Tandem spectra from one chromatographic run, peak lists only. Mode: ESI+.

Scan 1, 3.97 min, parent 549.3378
- +++ (above 30% of base peak): 547.315; 546.289; 457.183; 371.170; 275.171; 263.069; 234.144; 221.120; 199.128; 184.093; 177.110; 166.088; 155.095; 133.085; 89.058
- ++ (5-30%): 509.264; 227.146; 146.098

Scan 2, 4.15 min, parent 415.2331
- +++ (above 30% of base peak): 415.237
- ++ (5-30%): 413.213; 381.186; 376.741; 370.117; 351.173; 271.226; 255.145; 245.071; 235.199; 227.130; 174.962; 171.103; 163.109; 125.096; 121.092; 115.050; 107.086

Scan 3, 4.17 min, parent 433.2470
- +++ (above 30% of base peak): 415.233; 245.137; 227.128
- ++ (5-30%): 431.231; 417.264; 417.231; 416.237; 397.222; 246.139; 228.131; 189.112; 171.102; 125.096
- + (below 5%): 398.229; 291.153; 195.101; 160.108; 79.054

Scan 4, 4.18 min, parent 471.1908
- +++ (above 30% of base peak): 471.193; 263.079; 245.072
- ++ (5-30%): 469.291; 469.247; 468.258; 358.185; 326.119; 309.166; 302.098; 301.094; 295.105; 275.209; 259.051; 227.129; 227.058; 205.122; 191.041

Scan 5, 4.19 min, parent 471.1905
- +++ (above 30% of base peak): 471.191
- ++ (5-30%): 469.271; 469.215; 468.263; 319.111; 263.078; 245.068; 227.059; 209.041; 123.049
- + (below 5%): 454.264; 381.241; 373.201; 333.158; 301.092; 283.086; 171.114; 153.024

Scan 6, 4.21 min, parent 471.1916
- +++ (above 30% of base peak): 471.192
- ++ (5-30%): 469.271; 469.224; 469.187; 302.097; 301.098; 283.088; 263.080; 259.086; 245.068; 235.103; 228.065; 227.109; 155.103; 149.095; 148.121; 133.085; 87.045

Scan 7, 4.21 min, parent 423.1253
- +++ (above 30% of base peak): 423.127; 421.268; 421.224; 421.193; 420.267; 420.208; 285.020; 165.083; 135.122; 81.067
- ++ (5-30%): 385.173; 347.049; 300.152; 193.058; 183.100; 156.011; 155.098; 137.058

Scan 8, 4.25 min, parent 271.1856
- +++ (above 30% of base peak): 271.185
- ++ (5-30%): 241.004; 227.156; 213.131; 183.099; 173.009; 170.088; 146.997; 107.087; 91.049; 81.069
- + (below 5%): 252.156; 250.080; 247.084; 199.027; 195.147; 149.061; 96.045

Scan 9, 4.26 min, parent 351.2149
- +++ (above 30% of base peak): 351.213; 349.199
- ++ (5-30%): 342.186; 313.912; 305.178; 301.108; 298.154; 288.200; 219.052; 214.037; 193.097; 185.047; 182.094; 149.133; 149.094; 134.105; 119.089; 91.059

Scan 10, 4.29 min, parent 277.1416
- +++ (above 30% of base peak): 277.142
- ++ (5-30%): 269.123; 258.136; 247.046; 243.086; 238.113; 230.075; 229.993; 219.017; 195.117; 195.065; 185.050; 182.099; 157.011; 143.084; 137.056; 95.086; 93.067

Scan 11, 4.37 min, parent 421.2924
- +++ (above 30% of base peak): 421.289; 419.273; 419.239
- ++ (5-30%): 407.291; 404.865; 401.218; 385.719; 359.227; 339.197; 287.175; 249.153; 233.086; 221.160; 185.033; 184.074; 179.105; 135.058; 105.071

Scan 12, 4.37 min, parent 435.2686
- +++ (above 30% of base peak): 435.272; 433.257
- ++ (5-30%): 375.212
- + (below 5%): 403.785; 337.064; 296.141; 295.153; 276.109; 273.141; 209.075; 208.105; 203.055; 195.098; 173.119; 132.082; 127.096; 97.099; 89.058

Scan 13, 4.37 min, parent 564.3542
- +++ (above 30% of base peak): 564.359; 562.365; 561.347; 561.298; 505.312; 305.161; 298.041; 209.119; 125.067
- ++ (5-30%): 562.270; 506.309; 495.150; 462.242; 423.296; 319.162; 249.112; 197.115; 133.080

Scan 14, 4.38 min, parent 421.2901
- +++ (above 30% of base peak): 421.288; 419.279; 419.239
- ++ (5-30%): 419.737; 419.200; 403.277; 401.219; 395.227; 366.036; 348.203; 340.170; 297.048; 243.169; 239.152; 239.036; 231.122; 215.056; 136.098

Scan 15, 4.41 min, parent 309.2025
- +++ (above 30% of base peak): 309.201; 291.188
- ++ (5-30%): 307.184; 307.154; 292.195; 291.159; 284.154; 282.287; 275.225; 263.106; 248.093; 236.124; 221.119; 191.073; 185.043; 177.124; 137.100; 123.079

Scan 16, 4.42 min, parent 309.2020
- +++ (above 30% of base peak): 309.202
- ++ (5-30%): 307.188; 307.150; 291.202; 282.133; 273.183; 263.858; 258.865; 251.176; 231.055; 229.189; 226.113; 201.145; 163.032; 159.052; 145.098; 111.083; 105.061

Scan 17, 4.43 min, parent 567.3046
- +++ (above 30% of base peak): 565.366; 565.293
- ++ (5-30%): 567.310; 565.648; 565.419; 565.243; 564.347; 547.379; 479.126; 420.242; 396.204; 277.136; 236.165; 191.077; 188.921; 141.086; 128.077; 124.076

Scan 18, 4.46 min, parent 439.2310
- +++ (above 30% of base peak): 437.236; 436.262; 423.121; 397.108; 340.651; 312.127; 308.666; 294.124; 232.096; 195.116; 151.116
- ++ (5-30%): 424.136; 289.040; 263.163; 261.109; 194.025; 163.066; 161.046

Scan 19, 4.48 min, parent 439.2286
- +++ (above 30% of base peak): 439.227
- ++ (5-30%): 437.278; 437.258; 436.281; 424.246; 423.127; 371.209; 294.122; 264.139; 258.141; 245.069; 243.090; 179.057; 163.043; 156.005; 143.073; 139.107; 130.061

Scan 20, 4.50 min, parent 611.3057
- +++ (above 30% of base peak): 611.301
- ++ (5-30%): 609.294; 608.346; 590.019; 464.238; 456.209; 440.243; 423.206; 399.665; 335.134; 301.109; 290.195; 257.160; 177.120; 146.091; 141.092; 133.086; 81.071

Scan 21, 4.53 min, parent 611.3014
- +++ (above 30% of base peak): 611.305
- ++ (5-30%): 609.346; 609.312; 450.685; 431.219; 424.225; 415.221; 358.671; 351.270; 301.163; 293.145; 251.133; 243.140; 227.060; 222.222; 175.021; 163.112; 146.091

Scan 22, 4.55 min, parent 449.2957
- +++ (above 30% of base peak): 449.300
- ++ (5-30%): 447.237; 429.268; 395.344; 322.079; 313.667; 281.107; 244.133; 227.039; 225.146; 222.958; 185.134; 183.086; 165.065; 141.094; 133.084; 133.063; 117.069

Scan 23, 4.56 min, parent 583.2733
- +++ (above 30% of base peak): 583.274; 581.298
- ++ (5-30%): 581.365; 580.334; 519.464; 409.174; 407.244; 376.206; 356.142; 308.196; 279.180; 217.143; 216.126; 201.041; 180.110; 109.059; 97.102; 87.038

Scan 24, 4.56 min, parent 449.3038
- +++ (above 30% of base peak): 447.274; 447.232; 174.133; 133.062
- ++ (5-30%): 439.242; 433.294; 404.148; 357.158; 327.106; 317.963; 245.142; 233.112; 200.065; 194.969; 181.092; 134.095; 127.077; 101.065

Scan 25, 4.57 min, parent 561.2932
- +++ (above 30% of base peak): 559.319; 543.278; 397.223; 377.193; 227.127; 213.110; 133.084
- ++ (5-30%): 558.331; 447.259; 415.246; 387.200; 355.175; 347.155; 329.703; 308.153; 268.171; 153.093; 139.031

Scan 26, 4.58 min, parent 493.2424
- +++ (above 30% of base peak): 493.245
- ++ (5-30%): 491.292; 490.326; 465.243; 438.714; 394.169; 394.074; 369.035; 312.213; 306.178; 301.126; 289.175; 287.128; 283.057; 277.092; 213.042; 125.095; 85.063

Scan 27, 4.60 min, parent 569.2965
- +++ (above 30% of base peak): 569.291
- ++ (5-30%): 567.318; 567.189; 566.380; 566.308; 486.191; 409.224; 395.207; 382.163; 357.204; 251.122; 208.116; 171.114; 164.146; 160.105; 153.127; 97.064; 89.057

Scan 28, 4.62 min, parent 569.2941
- +++ (above 30% of base peak): 569.294
- ++ (5-30%): 567.380; 567.320; 566.375; 566.307; 555.284; 497.280; 478.154; 409.182; 295.128; 227.128; 183.095; 177.126; 173.097; 166.091; 149.093; 133.084; 131.070

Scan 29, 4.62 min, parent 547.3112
- +++ (above 30% of base peak): 545.347; 529.296; 511.298; 401.215; 387.240; 373.223; 359.206; 355.211
- ++ (5-30%): 530.303; 444.284; 433.258; 387.205; 374.238; 371.216; 369.231; 227.132; 175.095; 133.081

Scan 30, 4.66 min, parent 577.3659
- +++ (above 30% of base peak): 575.349; 195.101; 183.102; 133.081; 89.061
- ++ (5-30%): 557.319; 537.765; 437.246; 377.222; 367.209; 361.194; 313.668; 255.215; 193.122; 189.112; 183.013; 173.098; 166.085
